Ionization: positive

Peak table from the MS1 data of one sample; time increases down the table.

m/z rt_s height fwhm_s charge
362.013 24 1.8e4 2 -
125.069 24 1.7e4 2 -
603.298 24 1.6e4 1 -
555.216 24 1.4e4 1 -
371.056 24 1.3e4 2 -
539.242 24 1.3e4 1 1
363.186 24 1.1e4 3 -
302.153 24 1.1e4 2 -
228.078 24 1.0e4 1 -
314.082 24 9.5e3 2 -
147.110 24 9.0e3 6 -
163.587 24 8.9e3 2 -
188.126 24 7.9e3 2 -
303.200 24 7.8e3 2 -
375.222 24 7.1e3 3 -
383.997 24 6.7e3 1 -
192.157 24 4.0e4 2 1
176.124 24 8.2e3 2 1
174.146 24 7.8e3 2 -
374.240 24 7.4e3 2 -
139.085 24 6.5e3 2 -
186.111 24 6.7e3 3 -
136.929 25 2.9e4 9 -
265.020 26 1.8e4 3 -
316.992 26 1.3e4 7 -
218.148 26 6.3e3 8 -
161.978 26 1.0e4 8 -
193.928 26 8.3e3 9 1
130.524 27 6.4e3 8 -
130.084 27 1.3e4 7 -
195.966 27 2.1e4 9 -
218.980 28 1.4e4 7 -
270.952 28 9.0e3 6 -
270.949 28 8.9e3 3 -
172.973 28 7.5e3 6 -
128.949 31 1.7e4 8 -
156.040 31 5.8e3 2 -
241.978 31 4.1e4 2 -
316.052 31 3.9e4 1 -
141.000 31 2.2e4 1 -
77.037 31 1.8e4 1 -
273.954 31 1.5e4 2 -
197.171 31 1.1e4 30 -
151.033 31 9.0e3 3 -
277.100 32 1.8e4 3 -
202.037 32 1.6e4 3 -
125.070 32 1.3e4 3 -
160.131 32 9.9e3 3 1
266.073 32 1.6e4 1 -
196.986 32 1.1e4 2 -
434.118 32 7.2e3 2 2
113.034 33 4.7e4 1 -
517.260 33 3.1e4 2 1
346.039 33 1.6e4 2 -
186.112 33 1.3e4 1 -
228.078 33 1.0e4 2 -
333.175 33 8.7e3 2 -
430.228 33 8.1e3 2 -
192.159 33 3.8e4 2 1
324.058 33 2.8e4 2 1
174.148 33 6.7e3 2 -
110.008 33 3.2e4 8 -
262.130 33 2.3e4 2 1
128.985 33 2.2e4 1 -
309.049 33 1.6e4 2 -
173.011 33 8.0e3 2 -
237.027 34 3.1e4 2 -
201.006 34 3.1e4 2 -
226.961 34 2.9e4 3 -
188.022 34 2.8e4 3 -
170.012 34 2.7e4 3 1
113.963 34 2.7e4 212 1
152.001 34 2.6e4 3 1
110.974 34 2.5e4 3 -
248.062 34 1.9e4 2 -
136.023 34 1.6e4 3 -
154.033 34 7.6e3 3 -
297.014 34 6.8e3 2 -
226.080 34 6.7e3 1 -
158.504 34 6.1e3 3 -
346.997 34 2.1e4 2 -
393.000 34 6.3e3 3 -
167.510 34 6.0e3 2 -
302.969 34 9.6e3 4 1
265.023 35 2.1e4 10 -
135.028 35 6.0e3 2 -
96.044 35 5.8e3 2 -
234.012 35 8.9e3 2 -
360.222 35 8.0e3 3 -
258.943 35 6.7e3 5 -
461.270 35 1.4e4 3 1
324.044 35 1.4e4 2 1
231.138 35 1.1e4 3 -
110.034 36 2.8e4 2 -
193.002 36 2.0e4 4 -
205.019 36 1.9e4 3 1
357.035 36 1.5e4 2 1
374.025 36 1.5e4 2 -
311.032 36 1.1e4 2 1
295.062 36 1.1e4 3 1
239.006 36 6.9e3 3 -
272.967 36 2.1e4 3 -
237.989 36 2.0e4 3 -
408.999 36 1.2e4 2 -
117.518 36 9.3e3 3 -
108.513 36 7.9e3 3 -
120.019 36 7.8e3 3 -
156.020 36 7.4e3 1 2
284.133 37 6.9e3 3 1
347.022 38 7.5e3 5 -
229.155 39 1.5e4 3 -
404.015 39 8.7e3 9 -
134.117 39 6.8e3 11 -
110.008 39 2.3e4 3 -
218.151 39 6.3e3 2 -
282.119 40 1.5e4 3 1
405.210 41 1.2e4 3 1
125.516 41 6.1e3 4 -
255.003 41 7.6e3 2 -
221.014 41 6.4e3 2 -
236.992 41 4.8e4 4 -
130.049 41 3.6e4 3 -
110.034 41 2.4e4 1 -
232.013 41 1.2e4 4 -
158.153 41 1.1e4 4 -
273.038 41 9.1e3 2 -
320.030 41 8.6e3 3 -
288.962 41 7.9e3 4 -
343.019 41 7.7e3 2 -
241.153 41 7.3e3 5 -
269.529 42 1.4e4 3 -
250.093 42 1.3e4 5 1
223.032 42 1.2e4 5 2
227.032 42 7.0e3 2 -
370.047 42 6.5e3 4 1
167.995 42 6.5e3 4 -
172.013 42 6.3e3 3 -
223.029 42 1.3e4 3 -
202.517 42 9.8e3 6 -
248.149 43 1.1e4 7 -
128.950 44 1.8e4 80 -
227.066 44 8.1e3 5 -
279.089 45 6.1e3 3 -
273.955 45 6.9e3 4 -
165.046 45 5.9e3 11 -
141.958 45 2.7e4 77 -
273.951 46 7.1e3 8 -
218.148 46 5.8e3 9 -
206.047 48 7.0e3 4 -
118.121 49 5.8e3 14 -
318.165 49 9.6e3 6 1
279.092 49 6.6e3 5 -
203.007 50 1.1e4 4 -
347.037 50 1.0e4 7 -
210.018 50 9.2e3 6 -
180.539 50 6.0e3 6 -
171.535 50 2.7e4 6 2
269.160 50 2.0e4 3 -
364.064 50 1.9e4 8 -
192.007 50 1.1e4 6 -
261.057 50 9.8e3 7 -
380.995 50 9.6e3 7 -
323.543 50 6.3e3 6 2
113.034 51 4.1e4 6 -
162.530 51 1.9e4 6 2
346.019 51 1.2e4 6 -
196.986 51 8.5e3 6 -
227.075 51 7.5e3 2 -
402.011 51 7.3e3 8 -
291.988 51 5.8e3 11 -
313.051 51 1.9e4 6 1
264.051 51 1.6e4 5 2
135.029 51 6.6e3 8 -
405.057 51 8.0e3 4 2
573.095 51 6.3e3 4 1
218.148 51 6.6e3 3 -
464.096 52 1.4e4 4 1
283.024 52 1.3e4 5 -
386.045 52 6.0e3 8 -
91.054 52 4.0e4 4 1
95.049 52 4.0e4 4 1
118.064 52 1.2e4 4 -
266.033 52 3.1e4 4 -
204.061 52 1.3e4 4 -
121.064 52 9.7e3 4 -
317.998 52 8.2e3 4 1
401.101 52 6.2e3 3 -
220.023 53 5.7e3 5 -
360.023 55 8.4e3 5 -
344.058 55 9.6e3 5 -
189.007 55 1.8e4 3 -
86.096 56 1.8e4 3 -
322.077 56 8.0e3 5 -
522.274 56 6.1e3 7 1
132.101 56 1.9e4 3 1
216.053 56 1.7e4 3 -
205.063 56 2.2e4 4 -
248.149 56 1.4e4 7 -
203.032 57 5.9e3 3 -
158.026 58 2.6e4 40 -
302.155 58 1.3e4 5 2
118.121 58 5.7e3 5 -
273.955 58 1.0e4 5 -
218.148 58 7.0e3 4 -
176.037 59 7.5e3 4 -
200.076 60 8.6e3 4 -
86.096 61 4.7e4 2 1
301.143 61 2.3e4 3 -
432.237 61 2.1e4 3 1
347.149 61 1.9e4 3 1
319.153 61 1.6e4 3 1
470.183 61 1.3e4 3 -
234.062 61 1.1e4 3 -
399.110 61 1.1e4 3 1
364.137 61 7.3e3 3 -
300.006 61 9.0e3 5 -
275.090 61 7.1e3 3 -
316.052 61 4.1e4 1 -
88.951 61 3.0e4 1 -
141.000 61 2.4e4 1 -
198.939 61 1.9e4 2 -
77.037 61 1.9e4 2 -
273.955 61 1.7e4 6 -
88.020 61 1.7e4 1 -
91.054 61 1.5e4 1 -
613.159 63 1.1e4 6 1
326.057 63 2.6e4 4 2
308.083 63 1.1e4 4 2
345.030 63 1.0e4 4 2
484.114 64 7.3e3 5 1
326.556 64 6.3e3 4 1
339.080 64 6.6e3 3 1
255.942 65 6.9e3 15 -
165.046 65 7.4e3 3 -
189.006 67 8.9e3 3 -
218.148 67 8.7e3 4 -
130.966 70 1.5e4 84 -
218.151 70 1.1e4 7 -
232.927 70 5.8e3 8 -
276.143 71 1.8e4 5 1
203.034 71 7.6e3 15 -
279.092 71 6.7e3 16 -
165.046 71 7.0e3 46 -
220.023 72 6.4e3 5 -
273.955 72 1.2e4 5 -
232.930 73 5.7e3 5 -
290.086 76 1.4e4 5 1
220.023 76 6.1e3 3 -
136.062 76 2.5e4 5 1
218.145 78 2.0e4 6 1
348.069 78 9.7e3 6 1
273.955 79 1.3e4 15 -
255.942 79 8.4e3 14 -
158.961 80 7.0e3 28 -
218.151 82 1.2e4 6 -
185.022 82 6.8e3 38 -
255.945 83 7.8e3 4 -
220.023 84 6.3e3 6 -
255.942 85 7.8e3 4 -
269.086 88 7.3e3 5 -
135.029 88 6.0e3 5 -
306.081 89 2.6e4 7 -
159.027 89 1.8e4 9 -
153.058 89 7.2e3 6 -
322.055 89 6.4e3 9 -
370.028 89 6.1e3 6 -
284.099 89 1.8e4 6 1
574.161 89 1.6e4 4 1
119.035 89 1.3e4 6 -
229.152 89 1.2e4 6 -
193.003 89 8.9e3 6 -
353.039 90 4.2e4 6 1
559.392 90 1.1e4 3 -
309.042 90 7.2e3 10 -
429.066 90 6.4e3 6 -
220.999 90 3.0e4 5 -
371.050 90 1.4e4 6 -
154.021 90 6.4e3 6 -
412.075 91 6.6e3 3 1
308.045 91 1.1e4 9 -
241.978 91 4.1e4 3 -
88.952 91 3.0e4 1 -
198.939 91 2.1e4 1 -
77.037 91 1.8e4 1 -
194.153 91 1.5e4 2 -
163.026 91 1.4e4 1 -
88.021 91 1.3e4 1 -
188.916 91 1.3e4 4 -
100.110 91 1.2e4 1 -
231.907 91 1.1e4 48 -
288.062 91 8.4e3 1 -
368.844 91 7.5e3 3 -
467.024 91 6.5e3 1 -
255.942 92 8.7e3 9 -
110.008 94 3.2e4 71 -
236.070 95 2.7e4 20 -
159.968 102 9.3e3 76 -
128.019 103 2.5e4 53 -
218.151 103 1.1e4 20 -
290.945 103 9.2e3 50 -
79.018 103 8.3e3 51 -
273.954 103 1.4e4 23 -
203.034 104 9.7e3 34 -
187.056 104 6.2e3 50 -
118.122 105 1.0e4 49 1
220.023 105 7.9e3 12 -
257.975 105 7.9e3 52 -
160.987 105 1.5e4 52 -
334.027 106 1.0e4 3 1
134.117 106 1.4e4 7 1
112.050 106 1.2e4 3 -
293.074 107 2.7e4 3 1
275.073 107 7.2e3 3 -
188.066 107 3.6e4 3 1
294.045 109 8.2e3 2 2
255.942 109 8.3e3 5 -
246.206 110 2.6e4 3 1
167.012 110 9.9e3 51 -
351.164 111 8.3e3 2 2
278.075 112 1.1e4 2 -
346.033 112 4.5e4 2 2
542.069 112 3.5e4 2 1
112.050 112 3.5e4 2 -
355.039 112 3.2e4 2 2
327.060 112 2.9e4 2 2
653.113 112 2.4e4 3 1
630.084 112 2.4e4 2 1
136.061 112 2.1e4 2 -
320.656 112 1.7e4 2 2
334.518 112 1.2e4 3 -
338.047 112 1.1e4 2 2
388.007 112 9.9e3 1 2
668.032 112 9.6e3 2 -
397.012 112 7.7e3 1 2
330.058 112 6.0e3 2 -
691.059 112 5.8e3 3 -
653.107 113 2.3e4 3 1
556.004 113 8.3e3 3 -
152.057 113 3.7e4 2 -
354.030 113 2.1e4 1 2
550.116 113 2.0e4 2 1
153.040 113 1.2e4 2 -
294.536 113 1.1e4 2 -
335.054 113 7.0e3 2 -
518.056 113 6.4e3 2 -
307.065 113 5.8e3 3 -
669.103 113 1.9e4 2 1
263.071 113 1.4e4 3 -
479.581 113 1.3e4 2 2
498.555 113 7.6e3 2 -
716.386 114 8.3e3 1 -
738.371 114 7.0e3 2 -
263.068 114 1.4e4 4 -
245.058 114 8.4e3 2 -
149.060 114 4.6e4 2 1
102.046 114 3.8e4 2 -
91.054 114 3.2e4 2 1
119.071 114 2.4e4 3 -
131.049 114 1.9e4 2 -
93.069 114 1.7e4 3 1
77.038 114 1.7e4 3 1
267.029 114 1.6e4 3 -
572.137 114 1.6e4 2 -
246.206 114 1.5e4 3 -
120.879 114 1.5e4 1 -
204.033 114 1.4e4 3 1
234.059 114 1.2e4 3 -
302.002 114 1.2e4 3 -
333.990 114 1.2e4 3 -
320.511 114 1.0e4 2 3
453.064 114 9.4e3 2 1
117.056 114 9.1e3 2 -
534.189 114 8.8e3 2 -
654.096 114 8.2e3 2 1
391.093 114 7.7e3 2 -
388.084 114 5.8e3 2 2
488.283 115 1.9e4 2 -
304.158 115 1.4e4 3 1
244.645 115 1.3e4 2 -
188.066 115 1.2e4 3 -
308.140 115 6.0e3 2 -
281.113 115 1.3e4 3 -
417.246 115 1.1e4 2 1
439.597 115 7.4e3 2 -
589.139 115 1.2e4 2 1
462.102 115 1.1e4 3 -
306.052 116 1.8e4 2 2
573.143 116 1.7e4 1 1
440.094 116 8.1e3 3 2
336.069 116 3.3e4 2 1
617.203 116 2.0e4 1 1
367.149 116 1.9e4 2 1
310.174 116 6.7e3 7 -
309.507 117 1.4e4 2 3
440.088 117 7.6e3 2 -
496.728 117 6.1e3 2 2
593.303 117 3.2e4 2 1
576.237 117 6.6e3 3 1
240.102 118 1.6e4 3 -
418.226 118 7.5e3 2 -
